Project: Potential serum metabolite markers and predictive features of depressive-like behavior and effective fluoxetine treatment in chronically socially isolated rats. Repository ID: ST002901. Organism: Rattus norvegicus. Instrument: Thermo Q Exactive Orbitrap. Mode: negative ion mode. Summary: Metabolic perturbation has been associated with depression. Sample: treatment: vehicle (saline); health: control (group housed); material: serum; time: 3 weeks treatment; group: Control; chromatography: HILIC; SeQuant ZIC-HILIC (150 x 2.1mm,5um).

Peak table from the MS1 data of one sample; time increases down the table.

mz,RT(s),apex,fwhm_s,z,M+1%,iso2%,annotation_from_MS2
89.025,22,8.5e6,25,-,-,-,
61.988,33,1.3e6,14,-,-,-,
293.179,50,4.3e7,10,1,15,-,C14H29O4S-
337.206,50,1.3e7,10,-,-,-,
279.164,50,6.5e6,14,-,-,-,
309.174,50,3.9e6,10,1,15,82,
381.232,50,2.9e6,17,-,-,-,
353.200,54,2.6e6,13,-,-,-,
397.226,54,2.2e6,13,-,-,-,
266.151,54,7.4e5,10,-,-,-,
230.997,57,6.3e7,10,-,-,-,
151.041,57,1.1e7,13,-,-,-,
325.184,57,5.1e6,10,-,-,-,C18H29O3S-
217.018,57,2.3e6,10,-,-,-,
339.200,57,1.8e6,13,1,22,-,
201.023,60,4.3e7,10,-,-,-,
129.057,60,1.0e7,10,-,-,-,
335.223,60,2.6e6,13,1,22,-,
131.073,60,2.1e6,10,-,-,-,
181.088,60,2.1e6,17,-,-,-,
173.083,60,1.9e6,17,-,-,-,
144.047,60,1.8e6,13,-,-,-,
279.124,60,1.6e6,13,-,-,-,
453.287,60,1.5e6,17,-,-,-,
117.057,60,1.5e6,13,-,-,-,
137.026,60,1.4e6,10,-,-,-,
187.098,60,1.4e6,17,-,-,-,
351.218,60,1.3e6,13,-,-,-,
165.057,60,1.1e6,13,-,-,-,
159.067,60,8.1e5,17,-,-,-,
367.214,60,6.5e5,13,-,-,-,
172.099,60,6.5e5,17,-,-,-,
89.025,63,1.6e7,13,1,2,1,
112.987,63,4.5e6,13,-,-,-,
149.996,63,2.6e6,17,-,-,-,
197.809,63,2.4e6,13,-,-,-,
195.812,63,2.0e6,17,-,-,-,
498.289,63,1.6e6,10,1,28,3,
61.988,63,1.5e6,17,-,-,-,
91.004,63,1.3e6,13,-,-,-,
103.041,63,7.5e5,27,-,-,-,
87.009,63,6.5e5,13,-,-,-,
160.843,63,6.0e5,23,-,-,-,
162.840,63,6.0e5,20,-,-,-,
185.119,70,2.3e6,10,1,10,-,
335.223,74,1.1e6,14,1,21,-,
61.988,81,2.7e6,21,-,-,-,
201.114,81,6.5e5,10,-,-,-,
129.057,84,6.4e7,10,1,6,-,
117.057,84,1.7e7,10,-,-,-,
137.026,84,1.0e7,10,-,-,-,
165.057,84,6.3e6,14,1,9,-,
145.052,84,5.3e6,10,-,-,-,
131.073,84,5.0e6,14,-,-,-,
158.083,84,2.2e6,10,-,-,-,
71.014,84,1.5e6,10,-,-,-,
104.045,84,9.8e5,13,-,-,-,
187.098,84,9.4e5,14,-,-,-,
83.026,84,8.7e5,10,-,-,-,
293.179,87,7.6e6,13,-,-,-,C14H29O4S-
129.021,87,3.0e6,24,-,-,-,
337.205,87,2.8e6,10,-,-,-,
161.047,87,2.5e6,13,-,-,-,
321.210,87,1.5e6,10,-,-,-,
279.163,87,1.0e6,10,-,-,-,
230.997,91,2.5e8,10,-,-,-,
151.041,91,4.3e7,10,1,8,-,
178.052,91,2.5e7,10,1,18,-,
265.148,91,4.9e6,16,-,-,-,
245.012,91,3.4e6,10,-,-,-,
90.028,91,1.8e6,13,-,-,-,
134.062,91,1.1e6,10,-,-,-,
159.067,91,7.3e5,16,-,-,-,
144.068,91,7.2e5,16,-,-,-,
89.025,94,1.1e9,13,1,3,1,
201.023,94,1.8e8,13,-,-,-,
121.067,94,4.6e6,16,-,-,-,
187.043,94,3.3e6,10,-,-,-,
189.078,94,2.0e6,10,-,-,-,
239.997,97,1.0e7,10,-,-,-,
329.027,97,4.8e6,13,-,-,-,
147.067,97,3.9e6,13,1,6,-,
175.062,97,2.8e6,10,-,-,-,
87.009,97,2.1e6,32,-,-,-,
160.041,97,1.5e6,13,-,-,-,
89.048,97,1.0e6,13,-,-,-,
118.905,97,9.3e5,13,-,-,-,
116.908,97,8.7e5,13,-,-,-,
131.036,100,1.0e7,10,-,-,-,
87.046,100,5.5e6,16,-,-,-,
115.041,100,4.4e6,13,1,5,-,
204.067,104,2.2e6,16,-,-,-,
225.044,104,9.2e5,10,-,-,-,
218.104,107,4.1e7,13,-,-,-,
133.052,107,9.8e6,13,1,6,-,
281.099,107,1.7e6,10,-,-,-,
254.080,107,1.4e6,10,-,-,-,
337.039,107,7.7e5,10,-,-,-,
333.007,110,1.5e6,10,-,-,-,C15H9O7S-
188.094,110,8.8e5,16,-,-,-,
